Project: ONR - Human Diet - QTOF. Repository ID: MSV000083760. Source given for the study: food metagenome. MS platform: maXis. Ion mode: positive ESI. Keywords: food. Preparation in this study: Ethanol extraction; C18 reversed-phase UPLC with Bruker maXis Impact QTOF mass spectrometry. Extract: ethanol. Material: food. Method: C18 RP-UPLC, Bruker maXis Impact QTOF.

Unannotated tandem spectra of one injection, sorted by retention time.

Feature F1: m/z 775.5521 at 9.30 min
184.073 100
270.241 14
775.557 75

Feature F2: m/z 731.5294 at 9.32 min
111.115 4
123.041 4
184.073 15
367.175 6
371.168 4
731.530 100

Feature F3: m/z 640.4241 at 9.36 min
184.888 12
197.078 13
209.077 10
210.016 8
283.263 100
284.271 13
311.296 48
397.156 9
638.617 18
640.424 77

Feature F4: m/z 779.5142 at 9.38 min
146.980 6
181.085 5
184.074 44
779.517 100

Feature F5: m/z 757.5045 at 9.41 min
125.000 4
184.073 100
209.077 4
755.482 5
757.500 80

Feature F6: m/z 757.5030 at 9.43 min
124.997 4
184.073 100
185.070 3
757.500 38

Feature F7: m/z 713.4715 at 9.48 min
184.074 6
255.119 6
282.279 5
575.498 10
597.410 15
711.427 9
713.474 100

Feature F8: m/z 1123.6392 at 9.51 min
261.224 2
843.389 2
1123.638 100

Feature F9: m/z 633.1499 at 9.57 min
223.065 3
225.062 2
226.051 2
266.996 1
268.993 2
283.048 2
299.063 3
300.064 2
301.059 3
311.302 2
355.073 4
356.069 3
357.067 8
371.099 2
431.077 2
630.412 2
631.454 2
633.150 100

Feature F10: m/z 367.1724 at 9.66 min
123.042 83
161.095 51
184.889 100
237.112 52
324.360 51

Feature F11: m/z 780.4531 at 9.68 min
167.980 6
184.074 38
185.989 10
323.197 11
324.197 9
437.196 16
438.207 5
459.189 7
502.231 10
780.455 100

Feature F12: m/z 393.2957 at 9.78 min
97.100 3
149.023 100
150.026 11
393.295 23

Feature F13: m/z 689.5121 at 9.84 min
123.041 6
545.455 20
546.456 8
547.460 4
686.427 4
686.483 3
689.513 100

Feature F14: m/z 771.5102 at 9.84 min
181.086 5
184.073 62
194.999 8
223.093 5
301.153 5
306.280 5
457.227 6
605.561 5
769.533 5
771.508 100

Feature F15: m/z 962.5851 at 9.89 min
681.345 9
682.347 2
683.359 8
684.358 2
799.532 2
800.533 1
962.584 100

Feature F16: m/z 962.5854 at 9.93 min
681.345 13
682.352 5
683.359 6
684.381 3
736.532 7
737.557 3
741.445 2
800.516 5
801.523 3
962.584 100

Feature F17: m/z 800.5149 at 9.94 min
86.096 11
146.981 100
184.073 25
237.109 4
306.278 9
463.219 6
500.310 4
595.466 20
596.473 9
617.451 82
618.452 35
619.465 11
736.532 26
737.531 14
741.443 51
742.448 21
743.452 9
800.516 72

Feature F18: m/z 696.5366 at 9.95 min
121.100 4
250.251 14
251.252 4
262.252 100
263.255 22
272.254 6
280.263 11
281.265 5
504.487 5
516.476 19
517.479 8
518.483 8
519.492 5
534.483 6
693.114 11
693.448 8
693.774 8
696.541 8

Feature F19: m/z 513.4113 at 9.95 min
256.266 6
262.250 12
513.408 100

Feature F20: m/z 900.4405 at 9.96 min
289.980 3
303.986 3
305.978 47
306.981 13
427.249 3
736.531 100
737.530 36
738.531 5
900.432 13

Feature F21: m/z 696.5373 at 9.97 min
109.100 4
121.099 8
161.130 5
227.128 6
245.223 6
250.251 7
262.253 100
263.255 22
280.262 10
504.478 5
516.474 8
517.479 5
518.497 6
534.486 8
599.506 8
693.115 6
693.452 11
693.778 4

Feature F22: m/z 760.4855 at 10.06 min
120.965 37
145.997 5
164.007 100
184.072 21
437.208 8
439.225 6
597.485 39
598.489 16
599.491 5
619.466 82
620.471 36
621.472 9
637.477 5
717.442 38
718.447 17
719.448 3
757.500 4
760.484 76

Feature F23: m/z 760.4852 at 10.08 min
120.966 39
164.008 100
184.072 20
437.208 5
439.219 5
597.486 40
598.488 16
599.495 4
619.466 73
620.469 35
621.477 7
637.479 4
717.443 30
718.448 18
719.452 4
757.008 4
758.009 4
760.484 53

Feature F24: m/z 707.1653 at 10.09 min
121.102 2
184.078 2
223.062 4
224.063 3
225.038 2
266.994 2
299.063 3
301.056 2
341.017 2
355.066 5
356.065 6
357.066 6
360.026 3
361.024 4
571.470 2
704.536 2
705.457 4
707.165 100

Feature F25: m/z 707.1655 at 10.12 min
123.040 5
171.118 4
177.115 4
184.888 5
265.101 5
285.004 4
356.071 4
357.067 5
565.492 5
571.467 16
705.479 7
707.165 100

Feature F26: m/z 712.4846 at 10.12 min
80.945 5
95.086 9
184.071 6
211.095 6
239.237 9
253.102 6
262.250 14
267.120 7
282.281 6
306.278 6
335.218 6
536.502 13
571.468 100
572.471 52
573.476 12
693.103 6
709.160 29
710.157 25

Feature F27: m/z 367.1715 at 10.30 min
80.947 100
137.055 43
237.108 82
249.107 43
268.980 44
293.134 44

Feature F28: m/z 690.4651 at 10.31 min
109.101 6
123.042 13
125.019 6
184.889 8
190.901 14
284.807 6
547.465 19
548.465 13
575.495 7
597.486 8
687.455 12
687.557 10
690.470 100

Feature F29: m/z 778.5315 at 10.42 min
123.041 5
124.998 3
184.073 100
185.075 10
197.076 3
284.812 3
778.525 11

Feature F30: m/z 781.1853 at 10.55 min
184.073 22
223.063 5
225.060 4
281.052 5
285.007 4
287.007 4
299.064 8
300.058 3
355.069 14
356.070 7
357.066 13
358.070 3
359.028 5
360.028 6
361.024 5
372.098 4
373.094 4
781.183 100

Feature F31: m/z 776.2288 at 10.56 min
184.073 72
223.063 39
281.052 16
285.010 26
299.061 50
300.063 20
301.063 17
341.020 20
355.070 100
356.070 38
357.066 19
359.027 43
360.029 13
361.026 13
371.099 19
372.101 20
373.099 13
429.085 19

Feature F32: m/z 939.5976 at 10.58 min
683.366 11
939.598 100

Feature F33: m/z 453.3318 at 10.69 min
138.127 4
187.035 100
188.038 10
189.039 2
205.046 4
270.308 2
453.327 10

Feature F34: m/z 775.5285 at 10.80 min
109.103 5
123.117 5
184.072 10
223.064 4
263.234 4
311.146 4
337.274 42
338.272 6
355.070 4
367.275 4
371.252 4
389.270 4
497.315 7
519.296 14
543.480 4
599.506 9
617.518 11
775.533 100

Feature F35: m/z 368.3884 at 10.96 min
139.108 5
179.101 8
181.082 6
209.078 10
237.111 11
309.129 6
368.386 100

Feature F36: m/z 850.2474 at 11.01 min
73.047 7
223.063 21
225.044 7
281.052 12
285.010 16
297.082 7
299.062 29
300.063 8
341.018 13
355.068 100
356.070 32
357.068 23
359.028 24
360.028 10
371.101 33
372.099 12
429.086 23
430.086 7

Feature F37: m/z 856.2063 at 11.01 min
223.062 13
225.059 8
281.051 9
285.009 13
299.062 9
300.062 15
301.060 13
355.070 42
356.070 22
357.069 29
358.066 19
359.025 7
371.098 7
373.095 13
429.090 9
430.089 7
431.091 12
856.204 100

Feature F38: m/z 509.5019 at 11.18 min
221.111 7
226.216 28
227.220 7
253.261 13
254.248 83
255.250 14
265.104 5
267.118 6
271.275 13
272.274 5
281.294 15
282.280 100
283.282 12
299.306 12
310.306 21
311.313 13
507.246 6
507.328 21

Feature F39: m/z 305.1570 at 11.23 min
123.080 5
219.137 8
303.144 8
305.156 100

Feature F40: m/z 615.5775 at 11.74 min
123.040 2
137.054 2
181.080 3
195.097 1
197.078 1
217.103 2
219.138 1
239.124 2
251.124 2
253.143 1
267.119 1
291.154 1
295.152 2
325.157 2
613.326 1
613.394 2
613.548 21
615.576 100

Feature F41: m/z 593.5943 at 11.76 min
123.041 4
181.081 2
193.082 4
209.077 5
211.093 3
237.107 4
282.278 4
309.327 17
310.310 100
311.311 12
312.316 4
327.335 28
328.338 5
381.182 3
590.440 3
591.303 3
591.406 5
593.599 6

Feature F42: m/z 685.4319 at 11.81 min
123.040 8
209.082 9
237.107 14
253.103 5
309.125 5
367.171 5
681.793 9
682.191 9
682.443 9
683.352 6
683.428 11
683.630 6
685.433 100

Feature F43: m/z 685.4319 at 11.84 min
123.036 1
179.110 1
181.084 1
197.080 1
205.080 1
209.077 1
223.091 1
237.109 1
251.121 1
265.105 1
287.129 1
329.162 1
345.153 1
682.446 1
682.710 1
683.419 1
683.586 2
685.431 100

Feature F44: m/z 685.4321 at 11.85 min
685.432 100

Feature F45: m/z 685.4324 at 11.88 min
685.433 100

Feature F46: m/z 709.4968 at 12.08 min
90.976 6
123.041 8
153.053 7
193.086 5
209.073 6
237.109 10
253.104 5
295.146 7
311.145 5
641.507 100
642.509 50
643.509 8
686.808 5
707.168 5
707.492 15
707.544 5
707.710 10
707.961 9

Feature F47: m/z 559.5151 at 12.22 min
132.984 6
181.083 3
195.098 4
197.081 5
223.092 5
235.128 4
237.112 5
251.089 3
255.123 4
271.115 4
291.120 3
291.157 3
295.149 4
351.172 3
557.299 2
557.414 5
557.468 4
559.516 100

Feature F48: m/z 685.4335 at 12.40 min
123.039 7
137.053 3
179.065 4
193.086 4
209.079 3
235.129 3
237.107 7
253.104 3
255.119 4
267.117 4
325.130 3
365.191 4
367.195 4
683.317 4
683.631 13
685.432 100

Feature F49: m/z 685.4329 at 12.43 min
123.042 8
137.056 4
181.082 3
195.098 3
197.079 8
249.111 3
255.118 4
309.170 4
341.154 4
351.182 3
683.335 3
683.436 12
683.631 6
685.434 100

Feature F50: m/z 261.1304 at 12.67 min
115.966 3
145.063 3
160.109 2
161.099 2
174.065 2
179.105 2
189.096 2
259.115 5
261.130 100

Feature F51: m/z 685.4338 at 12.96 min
123.043 6
181.086 7
197.080 6
209.076 6
217.101 7
223.094 4
235.131 10
251.092 5
251.126 5
267.122 7
271.115 5
279.124 5
311.145 5
345.163 5
683.309 5
683.360 5
683.428 11
685.435 100

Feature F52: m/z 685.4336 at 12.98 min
163.070 5
237.109 6
249.108 5
253.101 6
255.121 5
293.167 5
395.166 4
683.439 10
685.432 100

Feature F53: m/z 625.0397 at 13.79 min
393.971 3
455.987 2
475.995 3
477.990 5
540.007 12
558.017 4
622.029 100
623.032 18

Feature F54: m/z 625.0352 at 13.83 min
393.970 2
455.988 2
475.994 2
477.991 4
540.006 11
558.016 4
622.029 100
623.032 18
